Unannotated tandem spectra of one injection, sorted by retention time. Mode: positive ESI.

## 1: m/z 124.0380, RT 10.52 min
vs (50-100%): m/z 124.0373
w (0-4%): m/z 80.0486; 112.9465; 115.9667

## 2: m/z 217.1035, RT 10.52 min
vs (50-100%): m/z 217.1030
s (15-50%): m/z 133.9298
m (4-15%): m/z 97.9904; 98.9698; 143.9562; 150.9667; 158.9981; 162.1077; 174.9566; 192.9097; 204.9812; 207.1354

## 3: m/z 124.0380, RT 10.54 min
vs (50-100%): m/z 124.0380
m (4-15%): m/z 80.0482
w (0-4%): m/z 78.0329; 83.0613; 115.9591

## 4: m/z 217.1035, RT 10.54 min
vs (50-100%): m/z 217.1047
m (4-15%): m/z 133.9301; 153.9346; 174.9568; 175.9900; 189.0733; 194.9807
w (0-4%): m/z 191.9706

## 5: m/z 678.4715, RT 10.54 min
vs (50-100%): m/z 184.0723; 678.4721
m (4-15%): m/z 104.1049; 125.0015; 177.0012; 185.0774; 267.2878; 274.0741; 350.2999; 421.7439; 656.0125
w (0-4%): m/z 86.0944; 98.9811; 186.0623; 217.0895; 244.1804; 278.0472; 278.8971; 324.2219; 356.0267; 416.3199; 495.4117; 517.3973; 580.9382; 611.8192; 619.3931; 676.4628; 676.6013

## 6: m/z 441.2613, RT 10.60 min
vs (50-100%): m/z 441.2601
m (4-15%): m/z 133.0997; 148.9333; 157.0098; 162.9099; 172.9899; 176.9248; 183.0412; 185.0094; 186.1072; 204.0902; 207.8132; 220.8372; 221.0235; 222.9884; 242.0065; 261.0640; 271.2378; 278.9510; 301.2342; 319.1114; 369.1705; 391.4188; 400.9880; 411.9850; 420.7996; 432.2755; 437.9747

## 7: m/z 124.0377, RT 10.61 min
vs (50-100%): m/z 124.0373
w (0-4%): m/z 80.0491; 101.9458; 115.9614; 116.9435; 116.9702; 122.0263

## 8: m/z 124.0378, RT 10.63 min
vs (50-100%): m/z 124.0381
m (4-15%): m/z 78.0334
w (0-4%): m/z 80.0457; 113.9568; 115.9643; 122.0819

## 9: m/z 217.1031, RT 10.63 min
vs (50-100%): m/z 217.1032
m (4-15%): m/z 117.9501; 130.0434; 135.9244; 137.1062; 140.0690; 144.0174; 151.9427; 153.9416; 164.1273; 194.9644
w (0-4%): m/z 136.0593

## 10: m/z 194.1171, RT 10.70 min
vs (50-100%): m/z 194.1180
s (15-50%): m/z 135.0412
m (4-15%): m/z 135.0019; 152.1154; 157.1625; 182.1132

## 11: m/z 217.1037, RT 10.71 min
vs (50-100%): m/z 217.1048
s (15-50%): m/z 133.9341; 176.9465
m (4-15%): m/z 94.9364; 135.9248; 174.9510; 188.0702; 193.9995

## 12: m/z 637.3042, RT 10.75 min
vs (50-100%): m/z 637.3050
s (15-50%): m/z 581.2419
m (4-15%): m/z 337.0240; 393.0887; 525.1815; 582.2426
w (0-4%): m/z 120.9725; 147.1172; 163.0118; 170.0897; 227.0558; 239.0477; 257.1593; 258.0591; 260.9918; 290.0732; 344.8352; 379.8005; 394.0880; 396.0983; 434.7318; 469.1132; 526.1653; 526.2047; 564.1982; 581.8093; 582.1821; 635.7335

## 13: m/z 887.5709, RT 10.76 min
vs (50-100%): m/z 627.5340
s (15-50%): m/z 184.0726; 341.3035; 628.5396; 629.5443
m (4-15%): m/z 283.0185; 385.2751; 505.2290; 605.5542; 625.5058; 797.4990; 884.5450; 885.5964
w (0-4%): m/z 93.0676; 97.1030; 123.1133; 134.1055; 148.1133; 207.9967; 283.7589; 288.2485; 313.2780; 327.2820; 487.2220; 631.5636; 797.4208; 885.4656; 885.5333

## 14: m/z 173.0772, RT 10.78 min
vs (50-100%): m/z 173.0778
m (4-15%): m/z 104.9887; 128.1057; 130.0592; 130.9326; 169.8681

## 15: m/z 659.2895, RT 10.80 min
vs (50-100%): m/z 659.2864
s (15-50%): m/z 638.2953; 656.6009; 657.4546
m (4-15%): m/z 125.0302; 202.0845; 203.0202; 257.0521; 322.0458; 341.7430; 345.2838; 401.1765; 414.8312; 445.9430; 448.1389; 477.3518; 520.2414; 542.2117; 558.5522; 592.2339; 599.2911; 608.9438; 615.2583; 616.2418; 633.3174; 648.8983; 657.2358; 657.5449

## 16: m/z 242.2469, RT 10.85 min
vs (50-100%): m/z 242.2473
m (4-15%): m/z 184.8844; 184.9459; 186.0680; 192.8663; 202.1225; 223.1317; 225.8621

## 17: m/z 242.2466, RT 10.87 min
vs (50-100%): m/z 242.2490
s (15-50%): m/z 210.1309; 224.2179
m (4-15%): m/z 82.0658; 84.0780; 103.0129; 156.8877; 200.9742; 208.8454; 212.1058; 213.8732; 215.8924; 231.8769

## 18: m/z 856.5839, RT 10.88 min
vs (50-100%): m/z 673.5215; 856.5848
s (15-50%): m/z 184.0735; 797.5011; 798.5104; 854.5416
m (4-15%): m/z 95.0869; 146.9776; 177.0791; 185.0728; 217.1999; 283.0183; 313.2704; 399.2060; 435.3038; 517.1702; 563.4971; 577.5038; 578.5224; 599.4983; 601.4826; 651.5491; 674.5163; 698.6060; 735.9181; 798.4051; 853.4916; 854.6136

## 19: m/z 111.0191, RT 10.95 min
vs (50-100%): m/z 78.9976; 88.0033; 97.0089; 109.0183
s (15-50%): m/z 92.9980; 95.8958; 98.0045; 100.0093; 106.0143
m (4-15%): m/z 96.0116; 108.9554

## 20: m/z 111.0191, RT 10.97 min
vs (50-100%): m/z 88.0043; 100.0107
s (15-50%): m/z 91.0058; 97.0094; 109.0169
m (4-15%): m/z 78.9982; 89.0062; 97.9963; 98.0092; 98.9968; 101.0094; 106.0132

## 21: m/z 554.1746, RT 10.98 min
vs (50-100%): m/z 223.0619; 371.0996
s (15-50%): m/z 207.0310; 225.0421; 266.9977; 281.0497; 285.0113; 299.0604; 355.0672; 356.0690; 372.1027
m (4-15%): m/z 190.9995; 208.0311; 224.0641; 226.0433; 265.0130; 282.0498; 283.0331; 286.0086; 297.0792; 300.0679; 357.0697; 373.1006; 374.0988
w (0-4%): m/z 184.0690; 267.9939; 288.0084; 298.0821

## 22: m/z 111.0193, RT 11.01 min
vs (50-100%): m/z 88.0032; 97.0078; 100.0133; 106.0122
s (15-50%): m/z 78.9968; 79.9955; 87.0037; 98.0041
m (4-15%): m/z 78.9578; 91.8578; 97.0514; 100.8859

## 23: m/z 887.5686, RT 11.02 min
vs (50-100%): m/z 627.5395
s (15-50%): m/z 341.3026; 385.2774; 628.5419; 885.5435
m (4-15%): m/z 81.0682; 135.1136; 184.0714; 203.1836; 283.0294; 505.2380; 603.5474; 605.5693; 606.5568; 625.5229; 627.4504; 628.4744; 629.5587; 630.5518; 883.5312
w (0-4%): m/z 97.1005; 123.1204; 385.3109; 518.1890; 706.5818; 884.5208; 886.0601; 887.5803

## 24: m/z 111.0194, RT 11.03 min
vs (50-100%): m/z 79.0013; 88.0043; 89.0002
s (15-50%): m/z 79.9965; 97.0077; 97.9997; 100.0110; 101.0109; 109.0211
m (4-15%): m/z 106.0123

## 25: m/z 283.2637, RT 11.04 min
vs (50-100%): m/z 95.0868; 97.0980; 111.0762; 111.1159; 126.0959; 126.9629; 143.1058; 145.0956; 220.8664; 240.2710
s (15-50%): m/z 121.0933; 153.8669; 195.1727; 243.1375; 243.8830; 247.2338; 259.0601; 261.8969

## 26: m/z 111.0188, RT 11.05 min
vs (50-100%): m/z 88.0042; 97.0101
s (15-50%): m/z 78.9981; 100.0113; 101.0118; 109.0201
m (4-15%): m/z 89.0012; 91.0078; 93.0043; 106.0140; 108.9929

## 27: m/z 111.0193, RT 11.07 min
vs (50-100%): m/z 78.9985; 88.0033; 97.0092; 100.0105
s (15-50%): m/z 83.9965; 91.0080; 109.0152
m (4-15%): m/z 83.0638; 90.0626; 91.0394; 93.0028; 98.0097; 106.0174

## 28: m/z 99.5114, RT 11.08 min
vs (50-100%): m/z 97.0093
s (15-50%): m/z 78.9981; 88.0024; 88.9800; 88.9976; 91.0110; 94.9966

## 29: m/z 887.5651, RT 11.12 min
vs (50-100%): m/z 627.5341
s (15-50%): m/z 184.0736; 341.3053; 628.5394; 629.5458
m (4-15%): m/z 133.0952; 267.2544; 269.2304; 283.0217; 284.0034; 339.2922; 342.3019; 385.2740; 505.2345; 606.5482; 625.4973; 627.4304; 627.4715; 630.5485; 851.5764; 868.5321; 883.4846; 885.5555; 887.5627
w (0-4%): m/z 161.1359; 169.0948; 184.8864; 885.4559

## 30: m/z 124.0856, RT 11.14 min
vs (50-100%): m/z 124.0859
m (4-15%): m/z 80.0439; 115.9604; 116.9674
w (0-4%): m/z 106.0289

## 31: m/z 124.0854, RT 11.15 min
vs (50-100%): m/z 124.0852
m (4-15%): m/z 96.0424

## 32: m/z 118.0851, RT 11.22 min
vs (50-100%): m/z 118.0853
m (4-15%): m/z 85.9425

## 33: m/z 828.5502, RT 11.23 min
vs (50-100%): m/z 184.0723; 828.5529
s (15-50%): m/z 146.9808; 645.4846; 769.4828
m (4-15%): m/z 124.9979; 185.0747; 623.4865; 643.6108; 646.4830; 649.5168; 770.4887; 771.4684; 825.6010
w (0-4%): m/z 86.0944; 119.0720; 227.1337; 264.2690; 306.9847; 624.4940; 647.4922; 687.6428; 689.6282; 766.5140; 806.6359; 824.5176; 825.4292; 826.5701

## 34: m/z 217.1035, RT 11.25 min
vs (50-100%): m/z 217.1040
s (15-50%): m/z 133.9277
m (4-15%): m/z 135.9243; 138.0197; 151.9414; 210.8758; 215.0574

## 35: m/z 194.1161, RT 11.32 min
vs (50-100%): m/z 194.1137
s (15-50%): m/z 135.0427
m (4-15%): m/z 151.9403

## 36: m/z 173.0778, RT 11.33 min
vs (50-100%): m/z 173.0775
s (15-50%): m/z 133.9304
m (4-15%): m/z 130.0561; 130.9355

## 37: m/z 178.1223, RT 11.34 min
vs (50-100%): m/z 178.1230
s (15-50%): m/z 119.0459
w (0-4%): m/z 120.0501; 125.9764; 135.9240; 137.9216

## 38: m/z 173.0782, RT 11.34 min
vs (50-100%): m/z 173.0757
m (4-15%): m/z 130.0569; 133.9293; 134.0885; 137.9619; 150.0125

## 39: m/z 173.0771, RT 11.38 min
vs (50-100%): m/z 173.0767
s (15-50%): m/z 130.0585
m (4-15%): m/z 115.9667; 130.9324; 140.9805; 153.9534; 154.9629; 157.1167

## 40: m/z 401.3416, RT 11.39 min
vs (50-100%): m/z 401.3417
m (4-15%): m/z 83.0828; 85.0259; 133.0985; 137.0992; 149.1281; 161.0928; 162.9146; 177.1270; 183.9505; 184.0697; 184.9315; 189.1266; 203.1398; 205.1563; 255.2001; 257.2255; 267.2737; 299.2872; 302.1455; 305.1488; 361.0705; 368.2728; 379.2606; 383.3174; 384.2869; 384.3230; 399.3087

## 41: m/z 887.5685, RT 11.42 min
vs (50-100%): m/z 627.5346
s (15-50%): m/z 628.5384; 629.5444
m (4-15%): m/z 144.0901; 159.1119; 184.0719; 203.1742; 283.0219; 287.2305; 341.3012; 342.3100; 385.2726; 505.2282; 626.5190; 628.3705; 645.4758; 687.6334; 769.4822; 817.9624; 829.5555; 838.5551; 850.5063; 873.7827; 883.5334; 884.5330; 884.6188; 885.5659; 887.5608

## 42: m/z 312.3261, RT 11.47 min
vs (50-100%): m/z 312.3272
m (4-15%): m/z 88.0732; 270.2489; 270.2768; 308.0613; 310.3076
w (0-4%): m/z 100.0790; 126.9602; 183.1365; 185.8865; 195.0962; 197.0744; 218.1155; 225.0398; 242.2686; 253.1606; 272.8827; 290.1044; 310.1325

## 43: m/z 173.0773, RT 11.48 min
vs (50-100%): m/z 173.0767
m (4-15%): m/z 87.0388; 116.9720; 130.0490; 155.9702

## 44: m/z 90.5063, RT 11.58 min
vs (50-100%): m/z 88.0036
s (15-50%): m/z 77.0127
m (4-15%): m/z 88.9980

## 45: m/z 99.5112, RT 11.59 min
vs (50-100%): m/z 88.0009
s (15-50%): m/z 78.9943; 85.0027; 89.0007; 97.0098; 98.0042

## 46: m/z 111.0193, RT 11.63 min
vs (50-100%): m/z 88.0030
s (15-50%): m/z 78.9979; 97.0090; 100.0121; 109.0175
m (4-15%): m/z 84.0019; 88.0263; 91.0087; 93.0011; 97.9990; 106.0113

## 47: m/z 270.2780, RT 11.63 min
vs (50-100%): m/z 270.2793
m (4-15%): m/z 172.1687

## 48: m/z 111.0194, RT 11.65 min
vs (50-100%): m/z 88.0034; 97.0086; 100.0132
s (15-50%): m/z 78.9976; 97.9784; 101.0102; 111.0221
m (4-15%): m/z 83.9976; 89.0007; 92.0050; 98.0045; 106.0147; 109.0207

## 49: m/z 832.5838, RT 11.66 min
vs (50-100%): m/z 184.0725; 832.5869
s (15-50%): m/z 828.5542; 829.5511; 830.5628
m (4-15%): m/z 146.9803; 185.0754; 645.4904; 646.4830
w (0-4%): m/z 124.9988; 651.5316; 769.4692; 770.4911; 773.4995

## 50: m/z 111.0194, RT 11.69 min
vs (50-100%): m/z 88.0040; 106.0147; 109.0177
s (15-50%): m/z 78.9982; 83.9965; 89.0010; 97.0071; 100.0027

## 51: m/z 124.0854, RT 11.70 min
vs (50-100%): m/z 124.0863
w (0-4%): m/z 80.0476; 81.9571; 115.9610

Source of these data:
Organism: Mus musculus
Instrument: maXis
Preparation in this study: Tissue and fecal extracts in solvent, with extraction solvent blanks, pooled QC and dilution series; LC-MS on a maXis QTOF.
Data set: CalTech murine model autism study
